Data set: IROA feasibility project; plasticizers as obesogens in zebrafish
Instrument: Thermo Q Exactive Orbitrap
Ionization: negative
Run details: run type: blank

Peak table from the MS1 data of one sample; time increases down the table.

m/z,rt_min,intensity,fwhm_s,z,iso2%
233.042,6.74,9.9e3,6,-,-
112.015,6.75,1.9e4,44,-,-
113.024,6.75,1.1e4,3,-,-
128.035,6.75,3.3e4,81,-,-
142.034,6.75,1.4e4,6,-,-
208.036,6.75,8.7e3,3,-,-
91.030,6.75,2.4e4,15,-,-
183.052,6.75,9.6e3,4,-,-
89.010,6.76,5.5e4,13,-,-
153.050,6.76,1.2e4,2,-,-
123.031,6.76,9.8e3,8,-,-
199.981,6.76,4.4e4,84,-,-
228.062,6.76,1.3e4,11,-,-
295.068,6.76,9.5e3,2,-,-
334.922,6.77,1.4e4,8,-,-
286.934,6.77,1.4e4,4,-,-
299.063,6.77,1.0e4,3,-,-
93.010,6.77,9.2e3,2,-,-
253.058,6.78,1.8e4,42,-,-
156.962,6.78,1.5e4,25,-,-
183.040,6.78,2.8e4,60,-,-
146.046,6.78,2.7e4,60,-,-
307.929,6.78,1.2e4,4,-,-
203.067,6.78,8.7e3,2,-,-
226.047,6.79,2.6e4,41,-,-
210.972,6.79,9.1e3,3,-,-
174.004,6.79,1.1e4,1,-,-
88.040,6.79,8.9e3,2,-,-
96.020,6.80,9.6e3,4,-,-
90.009,6.80,1.1e4,3,-,-
99.028,6.80,8.8e3,4,-,-
130.984,6.81,1.3e4,1,-,-
100.040,6.81,3.5e4,71,-,-
230.955,6.81,8.6e3,6,-,-
89.076,6.82,1.8e4,2,-,-
97.040,6.82,6.8e4,53,-,-
198.051,6.82,3.0e4,68,-,-
131.046,6.82,2.4e4,58,-,-
185.057,6.82,2.3e4,56,-,-
124.015,6.82,2.0e4,27,-,-
162.067,6.82,9.7e3,4,-,-
114.039,6.82,9.6e3,1,-,-
232.975,6.82,8.7e3,3,-,-
72.008,6.83,1.3e4,3,-,-
241.058,6.83,9.3e3,2,-,-
142.975,6.83,9.0e3,3,-,-
112.023,6.83,1.0e4,2,-,-
362.874,6.83,9.6e3,2,-,-
230.041,6.84,1.2e4,5,-,-
93.991,6.84,1.1e4,1,-,-
154.928,6.84,1.0e4,2,-,-
110.024,6.84,5.1e4,78,-,-
168.041,6.84,4.4e4,69,-,-
184.036,6.84,2.4e4,55,-,-
140.035,6.84,1.2e4,3,-,-
269.855,6.84,1.0e4,6,-,-
168.078,6.84,9.6e3,2,-,-
87.019,6.85,2.1e4,72,-,-
206.972,6.85,1.3e4,2,-,-
195.040,6.85,1.0e4,8,-,-
138.039,6.85,1.0e4,3,-,-
142.034,6.85,1.5e4,7,-,-
89.075,6.86,4.9e4,1,-,-
101.024,6.86,1.3e4,2,-,-
93.009,6.86,1.2e4,2,-,-
192.042,6.87,1.5e4,33,-,-
91.093,6.87,1.2e4,3,-,-
113.110,6.87,9.4e3,3,-,-
88.901,6.87,2.9e4,2,-,-
88.899,6.87,2.9e4,4,-,-
200.985,6.87,1.3e4,9,-,-
112.953,6.87,1.2e4,8,-,-
171.020,6.87,1.1e4,2,-,-
154.026,6.88,1.6e4,16,-,-
283.069,6.88,1.7e4,34,-,-
135.031,6.89,1.5e4,13,-,-
158.057,6.89,1.5e4,1,-,-
244.058,6.89,1.3e4,5,-,-
94.041,6.89,9.8e3,1,-,-
206.057,6.89,9.1e3,5,-,-
95.025,6.89,6.1e4,19,-,-
89.076,6.89,3.7e4,3,-,-
159.041,6.89,3.2e4,69,-,-
142.062,6.89,8.8e3,8,-,-
155.046,6.90,5.4e4,84,-,-
174.041,6.90,1.4e4,2,-,-
269.053,6.90,1.3e4,2,-,-
164.947,6.90,8.7e3,2,-,-
225.063,6.90,1.6e4,18,-,-
200.934,6.90,1.1e4,28,-,-
115.040,6.90,1.1e4,2,-,-
322.897,6.90,9.0e3,3,-,-
245.041,6.90,8.7e3,6,-,-
98.036,6.91,2.2e4,60,-,-
90.981,6.91,1.3e4,2,-,-
182.057,6.92,4.6e4,61,-,-
117.030,6.92,2.1e4,48,-,-
156.030,6.92,1.3e4,6,-,-
267.074,6.92,1.1e4,4,-,-
89.074,6.93,3.9e4,2,-,-
